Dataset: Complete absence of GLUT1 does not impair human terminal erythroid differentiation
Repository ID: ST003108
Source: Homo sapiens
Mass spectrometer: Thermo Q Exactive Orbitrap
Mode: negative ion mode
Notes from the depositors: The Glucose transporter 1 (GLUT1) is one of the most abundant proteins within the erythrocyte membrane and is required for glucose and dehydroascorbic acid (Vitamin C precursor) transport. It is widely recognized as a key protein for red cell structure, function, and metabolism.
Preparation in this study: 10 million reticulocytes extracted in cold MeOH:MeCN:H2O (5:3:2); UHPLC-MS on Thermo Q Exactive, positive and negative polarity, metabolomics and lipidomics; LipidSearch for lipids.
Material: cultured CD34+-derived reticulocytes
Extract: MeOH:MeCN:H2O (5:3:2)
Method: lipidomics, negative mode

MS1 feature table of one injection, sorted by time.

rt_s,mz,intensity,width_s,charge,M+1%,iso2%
121,941.4564,2.9e4,3,-,-,-
121,610.3384,2.8e4,2,-,-,-
121,568.2677,2.3e4,2,-,-,-
121,182.9205,2.1e4,48,-,-,-
121,438.1771,1.3e4,5,-,-,-
121,267.0657,1.1e4,14,-,-,-
121,199.9012,1.1e4,6,-,-,-
121,270.1460,1.1e4,13,-,-,-
121,214.1526,1.0e4,5,-,-,-
121,301.1810,7.7e4,2,-,-,-
121,393.1718,5.6e4,3,-,-,-
121,180.9227,3.9e4,53,-,-,-
121,223.1698,3.4e4,4,-,-,-
121,174.9537,1.6e4,30,-,-,-
121,246.8949,1.6e4,31,-,-,-
121,237.9738,1.6e4,17,-,-,-
121,215.1648,1.6e4,33,-,-,-
121,1117.2118,1.3e4,12,-,-,-
121,1115.2120,1.3e4,13,-,-,-
121,167.0704,1.3e4,14,-,-,-
121,139.0752,1.3e4,6,-,-,-
121,167.0897,1.1e4,13,-,-,-
122,441.2527,1.9e5,2,-,-,-
122,498.3550,1.6e5,2,1,31,-
122,255.1966,1.2e5,4,1,16,-
122,485.2790,1.1e5,2,1,24,-
122,435.3591,9.7e4,2,-,-,-
122,529.3048,6.5e4,2,-,-,-
122,325.0785,4.7e4,4,-,-,-
122,573.3311,3.5e4,2,-,-,-
122,512.2352,3.2e4,3,-,-,-
122,939.4416,2.9e4,3,1,50,-
122,510.2195,2.5e4,2,-,-,-
122,514.6729,2.4e4,6,-,-,-
122,429.2135,2.2e4,2,-,-,-
122,469.2169,1.8e4,2,-,-,-
122,447.2239,1.7e4,2,-,-,-
122,237.9500,1.3e4,13,-,-,-
122,291.2002,9.6e4,4,1,18,-
122,253.1808,1.9e4,5,-,-,-
